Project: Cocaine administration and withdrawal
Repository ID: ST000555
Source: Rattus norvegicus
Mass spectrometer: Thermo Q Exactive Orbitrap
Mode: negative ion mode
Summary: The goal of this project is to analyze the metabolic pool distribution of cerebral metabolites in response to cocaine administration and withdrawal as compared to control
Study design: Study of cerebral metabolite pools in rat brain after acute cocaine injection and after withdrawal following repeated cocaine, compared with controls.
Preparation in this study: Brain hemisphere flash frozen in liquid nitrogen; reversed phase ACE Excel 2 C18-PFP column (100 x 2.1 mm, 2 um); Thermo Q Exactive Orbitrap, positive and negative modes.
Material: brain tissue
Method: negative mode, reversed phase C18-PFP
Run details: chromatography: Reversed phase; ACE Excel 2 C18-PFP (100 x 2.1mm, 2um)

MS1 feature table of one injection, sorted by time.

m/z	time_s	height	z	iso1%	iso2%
843.1	335	1.0e4	-	-	-
920.7	335	1.0e4	-	-	-
368.3	336	3.3e4	-	-	-
924.1	336	3.3e4	-	-	-
930.3	336	3.2e4	-	-	-
564.4	336	3.1e4	-	-	-
157.3	336	3.0e4	-	-	-
719.9	336	2.9e4	1	68	-
899.9	336	2.3e4	-	-	-
617.6	336	2.0e4	-	-	-
728.5	336	1.7e4	-	-	-
379.2	336	1.7e4	-	-	-
793.5	336	1.4e4	-	-	-
819.5	336	1.3e4	-	-	-
944.5	336	1.2e4	-	-	-
161.0	336	1.1e4	-	-	-
928.5	336	8.9e3	-	-	-
201.2	336	8.3e3	-	-	-
579.3	336	3.9e4	-	-	-
628.4	336	3.1e4	-	-	-
323.3	336	2.6e4	-	-	-
607.3	336	2.5e4	-	-	-
460.4	336	2.4e4	-	-	-
902.5	336	2.2e4	-	-	-
869.3	336	2.0e4	-	-	-
771.4	336	1.7e4	-	-	-
533.2	336	1.6e4	-	-	-
947.2	336	1.4e4	-	-	-
337.3	336	1.4e4	-	-	-
932.2	336	1.4e4	-	-	-
249.1	337	4.0e4	-	-	-
537.3	337	3.2e4	-	-	-
634.8	337	3.2e4	-	-	-
717.8	337	2.8e4	-	-	-
864.1	337	2.8e4	-	-	-
673.1	337	2.7e4	-	-	-
653.5	337	2.5e4	-	-	-
985.7	337	2.4e4	-	-	-
790.6	337	2.3e4	-	-	-
571.6	337	1.9e4	-	-	-
952.1	337	1.9e4	-	-	-
465.4	337	1.7e4	-	-	-
803.1	337	1.7e4	-	-	-
657.3	337	1.3e4	-	-	-
383.5	337	1.3e4	-	-	-
586.4	337	1.1e4	-	-	-
394.6	337	1.1e4	-	-	-
86.9	337	1.1e4	-	-	-
459.5	337	4.3e4	-	-	-
731.6	337	3.7e4	-	-	-
353.5	337	3.2e4	1	37	-
231.3	337	2.6e4	-	-	-
668.6	337	2.5e4	-	-	-
891.1	337	2.5e4	-	-	-
527.7	337	1.7e4	-	-	-
263.4	337	1.7e4	-	-	-
690.6	337	1.5e4	-	-	-
213.2	337	1.4e4	-	-	-
887.8	337	1.4e4	-	-	-
737.3	337	1.4e4	-	-	-
95.0	337	1.3e4	-	-	-
595.8	337	1.1e4	-	-	-
228.8	337	8.8e3	-	-	-
425.4	337	7.6e3	-	-	-
798.2	337	6.4e3	-	-	-
554.0	337	2.9e4	-	-	-
563.5	337	2.9e4	-	-	-
396.9	337	2.5e4	-	-	-
464.4	337	2.5e4	-	-	-
791.7	337	2.1e4	-	-	-
225.3	337	2.0e4	-	-	-
322.5	337	2.0e4	-	-	-
761.8	337	1.9e4	-	-	-
746.4	337	1.9e4	-	-	-
706.7	337	1.9e4	1	67	-
398.9	337	1.5e4	-	-	-
786.5	337	1.5e4	-	-	-
512.5	337	1.3e4	-	-	-
926.9	337	1.2e4	-	-	-
949.8	337	1.1e4	-	-	-
455.5	337	9.6e3	-	-	-
899.3	338	3.0e4	-	-	-
851.7	338	3.0e4	-	-	-
699.6	338	2.5e4	-	-	-
684.2	338	1.9e4	-	-	-
633.7	338	1.9e4	-	-	-
708.8	338	1.8e4	1	28	-
683.1	338	1.5e4	-	-	-
914.3	338	1.5e4	-	-	-
895.3	338	1.4e4	-	-	-
199.1	338	1.3e4	-	-	-
453.3	338	1.1e4	-	-	-
821.7	338	9.6e3	-	-	-
943.1	338	8.9e3	-	-	-
504.4	338	6.7e3	-	-	-
506.4	338	6.5e3	-	-	-
763.0	338	4.1e4	-	-	-
905.3	338	3.3e4	-	-	-
661.7	338	2.5e4	-	-	-
943.9	338	2.2e4	-	-	-
461.4	338	1.2e4	-	-	-
888.4	338	1.1e4	-	-	-
519.5	338	8.1e3	-	-	-
523.3	338	8.0e3	-	-	-
610.7	338	7.7e3	-	-	-
385.2	338	7.3e3	-	-	-
665.7	338	5.4e3	-	-	-
659.7	339	3.9e4	-	-	-
359.4	339	3.2e4	-	-	-
946.3	339	2.6e4	-	-	-
857.1	339	1.7e4	-	-	-
680.7	339	1.5e4	-	-	-
807.9	339	9.3e3	-	-	-
973.0	339	8.3e3	-	-	-
498.8	339	6.5e3	-	-	-
777.0	339	3.9e4	-	-	-
924.8	339	3.2e4	1	43	-
423.4	339	2.7e4	-	-	-
904.8	339	2.7e4	-	-	-
814.3	339	2.6e4	-	-	-
901.2	339	1.4e4	-	-	-
911.9	339	1.3e4	1	51	-
682.7	339	1.3e4	-	-	-
670.3	339	1.1e4	-	-	-
749.6	339	1.0e4	-	-	-
693.3	339	1.0e4	-	-	-
980.1	339	9.1e3	-	-	-
706.0	339	9.1e3	-	-	-
827.3	339	8.5e3	-	-	-
964.5	339	8.2e3	-	-	-
441.4	339	8.1e3	-	-	-
607.7	339	7.7e3	-	-	-
990.0	339	6.7e3	-	-	-
817.2	339	2.9e4	1	83	-
632.8	339	2.0e4	-	-	-
502.3	339	1.8e4	-	-	-
902.0	339	1.5e4	-	-	-
668.2	339	1.2e4	-	-	-
669.2	339	1.0e4	-	-	-
941.4	339	1.0e4	-	-	-
652.4	339	8.7e3	-	-	-
373.3	339	7.8e3	-	-	-
609.5	339	7.4e3	-	-	-
960.0	339	7.1e3	-	-	-
392.5	340	3.9e4	-	-	-
561.7	340	3.7e4	-	-	-
583.8	340	2.6e4	-	-	-
647.7	340	2.5e4	-	-	-
889.6	340	2.4e4	-	-	-
957.1	340	1.9e4	1	97	-
979.5	340	1.5e4	-	-	-
846.4	340	1.2e4	-	-	-
348.5	340	1.1e4	-	-	-
915.3	340	1.1e4	-	-	-
759.0	340	1.0e4	-	-	-
396.4	340	8.6e3	-	-	-
548.5	340	8.0e3	-	-	-
605.9	340	6.7e3	-	-	-
691.6	340	5.9e3	-	-	-
219.2	340	3.9e4	1	22	-
289.2	340	2.9e4	-	-	-
324.4	340	1.7e4	-	-	-
576.8	340	1.3e4	-	-	-
349.3	340	1.3e4	-	-	-
949.1	340	9.5e3	-	-	-
606.3	340	8.9e3	-	-	-
474.4	340	8.2e3	-	-	-
643.3	340	7.4e3	-	-	-
625.8	340	5.5e3	-	-	-
815.6	341	2.0e4	-	-	-
325.3	341	1.9e4	-	-	-
536.5	341	1.9e4	-	-	-
971.6	341	1.5e4	-	-	-
398.5	341	1.2e4	-	-	-
360.4	341	1.2e4	-	-	-
271.4	341	1.1e4	-	-	-
795.1	341	1.0e4	-	-	-
888.0	341	8.7e3	-	-	-
709.3	341	8.4e3	-	-	-
864.5	341	7.8e3	-	-	-
618.2	341	2.8e4	-	-	-
407.1	341	2.1e4	1	35	-
810.3	341	1.7e4	1	50	-
824.3	341	1.6e4	1	82	-
940.4	341	1.5e4	-	-	-
650.7	341	1.3e4	-	-	-
651.5	341	1.3e4	-	-	-
538.3	341	1.2e4	-	-	-
953.3	341	1.2e4	-	-	-
698.5	341	9.2e3	-	-	-
683.8	341	7.6e3	-	-	-
710.2	341	7.5e3	-	-	-
971.2	341	7.0e3	-	-	-
782.8	341	6.8e3	-	-	-
748.7	341	6.0e3	-	-	-
197.1	341	5.5e3	-	-	-
809.8	341	1.8e4	-	-	-
327.4	341	1.7e4	-	-	-
609.1	341	1.0e4	-	-	-
558.2	341	9.8e3	-	-	-
